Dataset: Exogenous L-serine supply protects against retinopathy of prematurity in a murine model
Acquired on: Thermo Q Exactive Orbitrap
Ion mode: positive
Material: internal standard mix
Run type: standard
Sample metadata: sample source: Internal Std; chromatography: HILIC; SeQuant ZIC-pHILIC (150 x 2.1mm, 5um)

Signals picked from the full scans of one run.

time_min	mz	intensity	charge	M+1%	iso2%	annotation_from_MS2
22.48	137.103	6.2e4	-	-	-
22.51	155.126	1.1e5	-	-	-
22.60	103.955	7.9e4	-	-	-
22.60	70.066	6.2e4	-	-	-
22.64	116.071	8.3e4	-	-	-
22.67	130.097	1.3e5	1	5	-
22.69	175.118	9.4e6	1	6	-	Arginine, C6H14N4O2 [M+H]+
22.71	184.123	1.7e5	-	-	-
22.71	158.092	1.3e5	1	6	-
22.73	185.126	4.7e6	1	0	-
22.73	176.115	1.2e5	-	-	-
22.80	70.066	7.0e4	-	-	-
22.80	175.161	6.5e4	1	7	-
22.92	189.134	9.2e4	-	-	-
22.96	103.955	7.7e4	-	-	-
23.06	103.955	8.1e4	-	-	-
23.29	189.159	1.4e5	1	9	-
23.43	103.955	8.2e4	-	-	-
23.45	161.128	5.2e5	1	7	-
23.47	246.180	6.3e5	1	10	-
23.54	103.955	8.4e4	-	-	-
23.91	103.955	8.6e4	-	-	-
24.58	103.955	7.8e4	-	-	-
25.17	175.144	7.0e4	-	-	-
25.19	103.955	8.0e4	-	-	-
25.70	103.955	7.5e4	-	-	-
26.07	103.955	7.3e4	-	-	-
26.20	103.955	7.5e4	-	-	-
26.44	103.955	6.6e4	-	-	-
27.03	103.955	6.8e4	-	-	-
27.26	103.955	6.1e4	-	-	-
27.49	103.955	6.4e4	-	-	-
